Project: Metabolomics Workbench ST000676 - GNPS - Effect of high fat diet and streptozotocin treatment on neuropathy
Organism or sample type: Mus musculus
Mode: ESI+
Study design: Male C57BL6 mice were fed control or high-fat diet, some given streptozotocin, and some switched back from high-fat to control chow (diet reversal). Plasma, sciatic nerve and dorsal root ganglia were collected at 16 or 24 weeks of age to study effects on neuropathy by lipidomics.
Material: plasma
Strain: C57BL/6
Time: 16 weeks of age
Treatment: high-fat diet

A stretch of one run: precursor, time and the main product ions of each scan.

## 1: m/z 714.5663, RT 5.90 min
703.5712,100
184.0729,37
666.4862,28
542.4889,11
573.4888,9
704.5845,4

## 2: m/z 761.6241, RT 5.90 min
703.5739,100
761.6217,24
184.0726,20

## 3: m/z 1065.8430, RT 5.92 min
703.5757,100
725.5604,71
1065.8301,38
184.0720,13
726.5551,11
804.5553,7
806.5646,7
704.5798,6
666.4805,6
542.4902,5
704.5579,4
726.6019,4
782.5637,4

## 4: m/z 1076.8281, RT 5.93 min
725.5566,100
1076.8402,63
726.5402,8
726.5769,8
804.5482,8
666.4879,8
667.4786,4
542.4926,3

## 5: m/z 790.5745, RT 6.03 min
790.5757,100
369.3527,43
732.5555,34
184.0734,21
404.3891,19
649.5086,4

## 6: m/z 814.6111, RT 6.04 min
756.5526,100
184.0731,52
673.5165,8

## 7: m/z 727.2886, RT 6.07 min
668.4967,100
544.5051,48
449.3645,31
184.0822,20
544.4910,17
710.4141,15
727.2892,10
586.4850,4
344.1754,3

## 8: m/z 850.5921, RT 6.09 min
850.5873,100
806.5634,15
184.0731,11
832.5836,1
832.6203,1
732.5380,1
124.9989,1

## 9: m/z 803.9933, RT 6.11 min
184.0747,100
782.5804,51
783.5698,41
784.5779,20
219.1728,9
621.4964,9
783.6058,7
185.0789,7
785.6305,6
663.5159,6
801.9879,5
785.5822,5
783.6320,4
621.4589,4

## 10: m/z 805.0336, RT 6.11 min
184.0724,100
787.6089,5

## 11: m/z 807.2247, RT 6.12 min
184.0723,100
185.0744,20
804.9963,12
124.9999,10
86.0976,5
184.8569,4
184.9610,4
496.3386,3

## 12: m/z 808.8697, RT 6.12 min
184.0726,100
185.0753,53
186.0772,32
805.9976,18
125.0001,9
86.0975,4

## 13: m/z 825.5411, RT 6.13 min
825.5396,100
478.3293,12
550.3274,11
697.4224,5
623.4980,4
806.5651,4
551.3308,2
697.9207,2
808.5738,2
479.3353,2
184.0739,2
785.4471,2
661.4167,1
712.2737,1
807.5774,1
822.9023,1
772.5176,1
419.2597,1
807.5428,1
367.1869,1
550.2454,1
624.5293,1

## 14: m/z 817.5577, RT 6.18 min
806.5681,100
184.0728,22
807.5708,21
769.4734,18
645.4800,15
759.5724,7
808.5746,4
809.5779,4
770.4800,3

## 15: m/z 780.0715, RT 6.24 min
759.5712,100
758.5668,69
760.5727,54
184.0728,44
721.4754,26
597.4844,20
185.0756,6
575.5046,5

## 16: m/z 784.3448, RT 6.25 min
184.0728,100
185.0758,49
186.0775,22
782.0715,10
124.9998,5

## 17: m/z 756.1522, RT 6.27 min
184.0719,100
185.0808,15
125.0053,6
186.0805,6
615.5565,5
185.0711,4

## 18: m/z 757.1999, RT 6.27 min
184.0730,100
185.0783,17
124.9951,7
496.3265,7
502.3307,5
86.1000,4

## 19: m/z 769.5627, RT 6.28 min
758.5697,100
184.0729,20
721.4708,16
759.5686,13
597.4852,10

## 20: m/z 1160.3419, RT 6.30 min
780.5441,100
758.5675,52
1160.3319,46
804.5479,42
782.5641,33
781.5516,25
759.5758,8
721.4727,6
184.0730,6
805.5546,6
783.5601,4
597.4871,4

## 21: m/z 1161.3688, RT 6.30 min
758.5690,100
780.5496,94
782.5606,79
781.5544,69
759.5711,44
804.5517,36
805.5503,33
806.5660,32
783.5721,28
784.5747,16
184.0729,16
760.5723,12
721.4647,6
722.4803,5
597.4811,4

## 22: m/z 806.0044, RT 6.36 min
184.0733,100
785.5857,72
784.5822,59
747.4922,29
786.5873,24
623.5002,22
803.9918,4
601.5181,3
185.0767,3

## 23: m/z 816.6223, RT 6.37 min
758.5685,100
808.5812,16
184.0726,16

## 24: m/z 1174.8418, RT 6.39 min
784.5787,100
806.5660,51
1174.8593,34
785.5865,31
807.5695,30
758.5629,27
780.5491,24
781.5576,15
808.5782,14
759.5735,11
746.5693,9
184.0734,8
782.5638,6
747.5751,4
786.5790,4

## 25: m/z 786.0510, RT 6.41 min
184.0728,100
185.0757,29
124.9997,6
783.0764,5
186.0779,4

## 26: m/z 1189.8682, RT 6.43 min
784.5818,100
785.5803,84
806.5626,76
810.5752,67
809.5619,57
809.6015,42
808.5964,32
786.5725,32
807.6037,27
785.6100,26
787.6149,25
806.5955,23
184.0732,21
813.5447,17
807.5682,17
834.6110,16
786.6043,15
808.5689,15
808.5378,13
786.6189,10
858.5903,9
858.6263,9

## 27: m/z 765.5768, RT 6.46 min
580.5383,100
579.5318,28
624.5077,5

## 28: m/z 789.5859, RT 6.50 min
731.6041,100
730.4858,44
184.0730,30
784.5901,11
772.5849,10
606.4921,8
648.5063,6
604.5334,5
579.5361,5
186.0778,4
729.4869,4
185.0769,4
784.5547,3

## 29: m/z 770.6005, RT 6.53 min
581.5407,100
580.5350,21
579.5336,16
753.5490,12
184.0734,4
734.5703,4
756.5466,4

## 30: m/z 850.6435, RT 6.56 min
792.5815,100
184.0730,11
735.5782,9

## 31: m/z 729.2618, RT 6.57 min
184.0750,100
549.5529,19
673.4081,9
219.1823,9
370.3598,5

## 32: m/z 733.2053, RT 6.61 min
184.0733,100
185.0761,26
186.0781,8
715.5829,4

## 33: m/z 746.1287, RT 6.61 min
184.0730,100
185.0759,21
734.5657,15
735.5719,11
584.5544,8
186.0780,7
566.5556,5
124.9984,4

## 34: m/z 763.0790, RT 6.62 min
184.0737,100
185.0763,29
186.0787,14
757.5515,4
735.5729,4
756.5462,4
124.9994,4

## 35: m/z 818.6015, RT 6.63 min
818.6052,100
760.5843,45
184.0733,18

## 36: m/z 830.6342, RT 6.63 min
772.5847,100
184.0726,11
771.4894,6
813.5615,5
647.4932,4

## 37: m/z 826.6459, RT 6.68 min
768.5836,100
184.0720,34
766.5946,28
627.5374,7
794.5909,4
185.0743,4
725.5267,4
795.6018,3
685.5547,3

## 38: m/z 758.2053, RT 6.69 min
184.0735,100
185.0762,10

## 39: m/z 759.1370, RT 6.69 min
184.0734,100
185.0762,17
186.0768,3

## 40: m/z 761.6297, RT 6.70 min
184.0730,100
185.0752,44
759.1613,27
125.0005,11
184.8577,8
497.3440,6
86.0982,5
496.3391,4
184.9670,4
578.5222,4

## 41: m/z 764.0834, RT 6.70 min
184.0737,100
185.0768,43
186.0781,34
579.5341,31
187.0814,6
125.0009,4
761.5863,4

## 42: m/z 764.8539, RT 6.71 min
579.5342,100
184.0731,95
186.0777,52
185.0764,49
187.0801,12
580.5367,6
762.1542,6

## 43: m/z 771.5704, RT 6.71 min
760.5841,100
184.0737,72
723.4925,13
761.5867,12
185.0768,9
599.4992,8
577.5214,3

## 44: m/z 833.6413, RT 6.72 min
833.6420,100
184.0733,53
760.5822,5
831.9356,4
774.5128,2

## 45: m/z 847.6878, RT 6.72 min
760.5820,100
184.0730,13
836.6088,3

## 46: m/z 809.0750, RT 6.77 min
184.0729,100
760.5835,81
782.5603,77
761.5829,66
783.5674,63
809.0824,38
750.5159,32
625.5154,31
749.5079,27
626.5161,17
673.5209,16
724.4872,10
579.5372,10
797.5085,9
599.5110,9
146.9822,9
626.5370,8
185.0731,8
604.5414,8
600.5077,6
674.5084,6
749.5401,5

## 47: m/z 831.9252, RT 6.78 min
811.6038,100
810.6021,88
184.0728,28
812.6050,20
649.5139,13
773.5072,13

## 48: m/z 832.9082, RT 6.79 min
773.5069,100
649.5161,90
811.6031,16
812.6063,15
184.0720,14
810.5980,13
774.5113,10
808.5786,9
650.5161,9
627.5361,8
813.6119,7
829.9298,4
146.9799,4

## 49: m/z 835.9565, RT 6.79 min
184.0726,100
185.0755,37
832.9383,16
124.9998,8
86.0978,3

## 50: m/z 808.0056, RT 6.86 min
787.6021,100
786.5991,78
184.0732,34
788.6063,31
749.5069,12
625.5126,9
185.0760,4

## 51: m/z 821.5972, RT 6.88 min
810.5992,100
184.0727,28
811.6055,15
649.5101,11
773.5101,11
787.6035,5
812.5962,4
808.5705,4
809.5858,4

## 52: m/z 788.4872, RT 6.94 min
184.0724,100
185.0754,55
186.0773,29
786.0905,15
124.9998,6

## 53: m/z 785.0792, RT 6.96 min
184.0730,100
783.5762,12
782.5704,11
785.0811,9
185.0747,8
761.5754,4
723.5037,4
760.5723,4
759.5772,4
760.5905,4
765.6243,3

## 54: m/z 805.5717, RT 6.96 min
805.5667,100
747.6060,8
502.3422,6
184.0725,5
786.5902,4
502.3218,4
506.3536,4
787.6054,4
746.4703,3
603.5336,2
774.5969,2
746.5234,2
786.6230,1
782.5922,1
746.5829,1
622.4943,1
604.5258,1
651.5410,1
622.5332,1
746.4937,1
798.6089,1
507.3577,1

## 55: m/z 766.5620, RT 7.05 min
766.5521,100
625.5502,13
581.5369,11
184.0718,3
707.4928,3
723.4769,2
369.3571,2
603.5338,2
723.5033,1
164.0077,1
580.5267,1
749.5431,1

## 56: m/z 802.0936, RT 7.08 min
184.0726,100
185.0749,15
769.5862,13
802.0934,8
768.5984,7
219.1747,5

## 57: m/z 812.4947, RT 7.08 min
184.0727,100
810.0256,34
524.3722,11
124.9999,9
184.8568,6
184.9622,6
185.0664,6
185.1686,5
528.3438,5
86.0976,4
629.5508,4
506.3594,3

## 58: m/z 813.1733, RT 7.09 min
184.0728,100
185.0755,24
811.0259,8
124.9998,7

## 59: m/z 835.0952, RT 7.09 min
776.5261,100
652.5364,72
651.5299,68
775.5223,66
184.0730,41
835.1010,28
629.5429,14
630.5542,10
146.9812,9
832.9357,6
812.6094,6
185.0737,3
491.2490,3

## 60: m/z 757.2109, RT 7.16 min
184.0710,100
616.5444,47
370.3428,30
704.5451,29
595.5628,22
264.2710,22
369.3525,17
185.0781,14
734.5569,6
616.5802,5
99.1187,4

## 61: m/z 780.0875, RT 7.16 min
780.0937,100
387.2756,14
386.2744,11
639.5577,10
763.6095,8
763.5588,7
762.6062,7
492.3309,7
389.3046,7
721.4772,6
394.3067,6
388.2725,6
392.2929,5
184.0708,5
558.5623,5
393.2834,5
579.5334,5
638.5713,4
597.4764,4
393.3055,4
391.2833,4
308.3144,4

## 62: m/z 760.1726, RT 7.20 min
184.0730,100
185.0754,10
742.6282,3

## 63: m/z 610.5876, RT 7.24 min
610.5838,100
369.3507,19
59.0629,12
534.5231,4
592.5670,3
264.2658,2
593.4572,2
355.0615,1
516.5182,1
552.5372,1
243.2192,1
593.5095,1
593.4290,1
369.4341,1
